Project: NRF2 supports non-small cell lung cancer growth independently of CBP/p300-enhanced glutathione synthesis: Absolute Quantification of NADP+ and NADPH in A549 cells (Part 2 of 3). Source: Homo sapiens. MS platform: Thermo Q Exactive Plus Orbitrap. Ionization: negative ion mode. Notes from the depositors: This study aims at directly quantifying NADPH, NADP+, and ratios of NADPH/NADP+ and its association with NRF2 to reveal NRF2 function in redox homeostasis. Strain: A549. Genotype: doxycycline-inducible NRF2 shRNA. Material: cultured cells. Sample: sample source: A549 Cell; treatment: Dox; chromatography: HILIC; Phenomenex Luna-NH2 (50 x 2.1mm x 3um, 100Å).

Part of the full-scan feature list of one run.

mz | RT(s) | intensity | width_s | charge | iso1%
154.954 | 635 | 1.1e5 | 6 | - | -
61.018 | 636 | 2.0e6 | 4 | - | -
243.368 | 636 | 2.1e5 | 252 | - | -
61.018 | 636 | 1.9e6 | 1 | - | -
127.002 | 637 | 1.9e6 | 11 | - | -
60.017 | 637 | 1.9e6 | 1 | - | -
175.043 | 637 | 1.6e6 | 6 | - | -
173.958 | 637 | 1.1e6 | 8 | - | -
94.981 | 637 | 1.1e6 | 7 | - | -
132.982 | 637 | 3.9e5 | 7 | - | -
68.996 | 637 | 1.1e5 | 15 | - | -
172.951 | 637 | 9.3e4 | 14 | - | -
155.947 | 637 | 1.8e6 | 2 | - | -
61.018 | 639 | 1.8e6 | 2 | - | -
60.017 | 639 | 1.8e6 | 3 | - | -
155.947 | 640 | 1.6e6 | 4 | - | -
94.981 | 640 | 1.0e6 | 3 | - | -
132.982 | 640 | 3.9e5 | 6 | - | -
76.970 | 640 | 3.0e5 | 4 | - | -
173.958 | 641 | 1.0e6 | 2 | - | -
60.017 | 641 | 1.6e6 | 2 | - | -
172.951 | 642 | 7.7e4 | 5 | - | -
60.017 | 642 | 1.6e6 | 1 | - | -
60.017 | 644 | 1.8e6 | 2 | 1 | 3
155.947 | 644 | 1.6e6 | 3 | - | -
173.958 | 644 | 1.1e6 | 3 | - | -
127.002 | 644 | 1.8e6 | 2 | - | -
94.981 | 644 | 1.0e6 | 2 | - | -
76.970 | 645 | 3.0e5 | 4 | - | -
61.018 | 645 | 1.9e6 | 5 | - | -
94.981 | 645 | 1.1e6 | 2 | - | -
154.944 | 645 | 2.1e5 | 2 | - | -
83.025 | 645 | 2.0e5 | 17 | - | -
175.043 | 645 | 1.5e6 | 5 | - | -
132.982 | 647 | 4.1e5 | 4 | - | -
73.030 | 647 | 3.8e5 | 12 | - | -
343.059 | 647 | 9.6e4 | 29 | - | -
173.958 | 647 | 1.1e6 | 3 | - | -
60.017 | 648 | 1.7e6 | 1 | - | -
175.043 | 648 | 1.5e6 | 2 | - | -
172.951 | 648 | 8.4e4 | 9 | - | -
127.002 | 648 | 1.9e6 | 5 | - | -
155.947 | 648 | 1.6e6 | 4 | - | -
94.981 | 649 | 1.1e6 | 5 | - | -
61.018 | 649 | 2.0e6 | 4 | - | -
60.017 | 649 | 1.8e6 | 3 | - | -
217.020 | 649 | 6.5e4 | 12 | - | -
172.951 | 649 | 8.6e4 | 10 | - | -
76.970 | 650 | 2.8e5 | 1 | - | -
155.947 | 651 | 1.6e6 | 4 | - | -
172.952 | 652 | 8.0e4 | 2 | - | -
94.981 | 653 | 1.1e6 | 2 | - | -
127.002 | 653 | 1.9e6 | 9 | - | -
175.043 | 653 | 1.5e6 | 4 | - | -
132.982 | 653 | 4.3e5 | 11 | - | -
76.970 | 654 | 2.9e5 | 4 | - | -
61.018 | 654 | 1.8e6 | 3 | - | -
155.947 | 655 | 1.6e6 | 3 | - | -
61.018 | 655 | 1.9e6 | 1 | - | -
76.970 | 655 | 3.3e5 | 5 | - | -
142.021 | 656 | 1.3e6 | 4 | - | -
60.017 | 657 | 1.8e6 | 5 | - | -
94.981 | 658 | 1.1e6 | 5 | - | -
61.018 | 658 | 1.8e6 | 1 | - | -
155.947 | 658 | 1.6e6 | 2 | - | -
60.017 | 659 | 1.7e6 | 4 | 1 | 1
154.954 | 659 | 1.1e5 | 8 | - | -
116.929 | 659 | 1.5e5 | 3 | - | -
61.018 | 660 | 1.9e6 | 1 | - | -
155.947 | 660 | 1.7e6 | 2 | - | -
94.981 | 661 | 1.1e6 | 3 | - | -
60.017 | 662 | 1.9e6 | 4 | 1 | 4
173.958 | 662 | 1.3e6 | 4 | - | -
83.025 | 663 | 1.9e5 | 15 | - | -
155.947 | 664 | 1.8e6 | 8 | - | -
173.958 | 664 | 1.2e6 | 3 | - | -
321.065 | 664 | 7.3e4 | 30 | - | -
61.018 | 664 | 1.9e6 | 4 | - | -
155.002 | 665 | 3.6e5 | 8 | - | -
76.970 | 665 | 3.3e5 | 7 | - | -
154.954 | 666 | 1.3e5 | 12 | - | -
127.002 | 667 | 1.9e6 | 1 | - | -
94.981 | 667 | 1.2e6 | 5 | - | -
173.958 | 667 | 1.3e6 | 3 | - | -
83.025 | 667 | 2.2e5 | 4 | - | -
142.021 | 669 | 1.6e6 | 1 | - | -
76.970 | 669 | 3.8e5 | 3 | - | -
61.989 | 670 | 1.5e6 | 41 | - | -
172.951 | 670 | 9.1e4 | 10 | - | -
156.944 | 670 | 1.3e6 | 26 | - | -
173.958 | 671 | 1.2e6 | 3 | - | -
116.929 | 671 | 2.3e5 | 11 | - | -
172.951 | 671 | 9.4e4 | 10 | - | -
156.057 | 671 | 6.4e5 | 6 | - | -
173.958 | 672 | 1.2e6 | 2 | - | -
76.970 | 672 | 3.5e5 | 2 | - | -
174.993 | 673 | 1.9e6 | 2 | - | -
94.981 | 673 | 1.3e6 | 5 | - | -
156.057 | 673 | 8.2e5 | 2 | - | -
155.002 | 673 | 4.0e5 | 1 | - | -
154.954 | 674 | 1.1e5 | 7 | - | -
155.947 | 674 | 1.8e6 | 6 | - | -
173.958 | 674 | 1.3e6 | 14 | - | -
94.981 | 674 | 1.2e6 | 1 | - | -
156.057 | 674 | 9.9e5 | 1 | - | -
61.989 | 676 | 1.7e6 | 3 | - | -
76.970 | 676 | 3.9e5 | 4 | - | -
61.021 | 676 | 8.1e4 | 3 | - | -
155.947 | 677 | 1.7e6 | 4 | - | -
172.951 | 677 | 1.0e5 | 5 | - | -
94.981 | 678 | 1.3e6 | 4 | - | -
172.081 | 679 | 9.7e4 | 8 | - | -
76.970 | 680 | 3.8e5 | 2 | - | -
61.989 | 681 | 1.9e6 | 3 | - | -
83.025 | 682 | 2.7e5 | 16 | - | -
599.300 | 682 | 2.0e5 | 15 | 1 | 38
94.981 | 683 | 1.4e6 | 4 | - | -
156.057 | 685 | 1.8e6 | 10 | - | -
539.279 | 685 | 1.3e5 | 12 | - | -
76.970 | 686 | 4.3e5 | 6 | - | -
142.023 | 686 | 5.9e4 | 6 | - | -
94.981 | 686 | 1.4e6 | 4 | - | -
155.947 | 687 | 1.9e6 | 4 | - | -
65.015 | 687 | 1.4e5 | 7 | - | -
94.981 | 687 | 1.3e6 | 1 | - | -
